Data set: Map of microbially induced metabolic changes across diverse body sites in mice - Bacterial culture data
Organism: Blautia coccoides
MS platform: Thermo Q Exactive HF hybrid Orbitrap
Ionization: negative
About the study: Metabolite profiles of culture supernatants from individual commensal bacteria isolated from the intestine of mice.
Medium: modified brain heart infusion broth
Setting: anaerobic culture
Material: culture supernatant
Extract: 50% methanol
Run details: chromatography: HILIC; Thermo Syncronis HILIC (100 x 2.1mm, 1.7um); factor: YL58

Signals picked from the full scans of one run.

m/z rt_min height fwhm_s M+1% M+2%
100.952 0.11 1.8e4 10 - -
100.952 0.17 1.8e4 11 - -
100.914 0.20 1.2e4 13 - -
100.914 0.21 1.9e4 13 - -
100.926 0.21 1.7e4 15 10 -
100.926 0.25 1.4e4 3 - -
100.926 0.34 1.7e4 10 - -
100.914 0.40 2.0e4 12 - -
117.924 0.44 2.0e4 6 - -
115.897 0.44 1.8e4 3 - -
295.734 0.45 3.5e4 27 15 -
100.926 0.48 1.5e4 4 - -
374.243 0.49 7.4e4 2 - -
239.058 0.49 2.1e4 2 - -
459.259 0.49 1.1e4 2 - -
260.058 0.50 3.9e4 2 - -
239.128 0.51 2.9e4 2 - -
355.156 0.51 1.2e4 2 - -
297.732 0.53 4.5e4 27 14 43
235.819 0.53 4.1e4 16 - -
288.053 0.53 2.5e4 2 - -
223.027 0.55 8.2e4 2 - -
169.833 0.55 6.9e4 3 - -
167.836 0.55 6.8e4 3 - -
180.066 0.55 3.9e4 3 8 -
100.952 0.55 3.7e4 5 11 -
134.864 0.55 3.6e4 3 - -
115.943 0.55 3.0e4 5 10 -
311.221 0.55 2.7e4 2 - -
171.831 0.55 2.6e4 3 - -
169.834 0.55 2.3e4 3 - -
171.830 0.55 2.0e4 4 - -
144.955 0.55 1.6e4 6 - -
136.862 0.55 1.5e4 5 - -
163.897 0.57 3.6e4 8 - -
117.924 0.57 3.4e4 20 8 -
164.071 0.57 2.8e4 5 - -
119.907 0.57 2.4e4 3 - -
212.936 0.57 2.0e4 5 - -
253.943 0.57 1.0e4 2 - -
100.926 0.58 8.4e4 4 4 19
157.011 0.58 7.6e4 4 - -
90.933 0.58 7.5e4 3 - -
131.071 0.58 7.0e4 3 - -
128.959 0.58 7.0e4 5 - -
194.923 0.58 6.8e4 3 - -
148.918 0.58 6.7e4 3 - -
500.782 0.58 6.4e4 3 - -
138.019 0.58 5.2e4 3 - -
235.925 0.58 4.8e4 5 - -
102.948 0.58 4.5e4 4 - -
101.941 0.58 4.1e4 5 - -
201.956 0.58 4.1e4 3 - -
330.103 0.58 4.1e4 4 - -
97.931 0.58 3.8e4 5 - -
145.930 0.58 3.8e4 4 - -
84.009 0.58 3.3e4 5 - -
139.944 0.58 3.2e4 4 - -
188.948 0.58 3.0e4 5 - -
92.929 0.58 2.9e4 2 - -
543.779 0.58 2.8e4 4 - -
84.990 0.58 2.7e4 4 - -
184.934 0.58 2.6e4 4 - -
243.967 0.58 2.3e4 3 - -
133.014 0.58 2.3e4 4 - -
502.777 0.58 2.3e4 3 - -
136.894 0.58 2.2e4 3 - -
111.019 0.58 2.1e4 5 - -
498.781 0.58 2.1e4 5 - -
202.907 0.58 2.0e4 11 - -
260.915 0.58 1.9e4 3 - -
101.924 0.58 1.8e4 5 - -
188.932 0.58 1.7e4 5 - -
83.930 0.58 1.6e4 5 - -
299.917 0.58 1.5e4 5 - -
270.941 0.58 1.5e4 5 - -
144.066 0.58 1.5e4 7 - -
258.914 0.58 1.5e4 4 - -
185.949 0.58 1.4e4 5 - -
179.891 0.58 1.3e4 5 - -
338.857 0.58 1.2e4 2 - -
142.050 0.58 1.2e4 6 - -
104.953 0.58 1.1e4 5 - -
144.942 0.58 1.1e4 6 - -
102.019 0.58 1.0e4 5 - -
159.065 0.58 1.0e4 4 - -
68.014 0.59 9.7e4 22 - -
102.956 0.59 4.2e4 5 - -
189.920 0.59 2.9e4 5 - -
158.081 0.59 2.2e4 6 - -
136.051 0.59 2.0e4 9 - -
116.035 0.59 1.9e4 5 - -
180.899 0.59 1.8e4 5 - -
117.019 0.59 1.7e4 7 - -
254.878 0.59 1.2e4 6 - -
244.849 0.60 5.3e4 5 - -
246.846 0.60 4.7e4 5 - -
125.873 0.60 2.0e4 10 - -
215.867 0.60 1.7e4 7 - -
127.870 0.60 1.4e4 7 - -
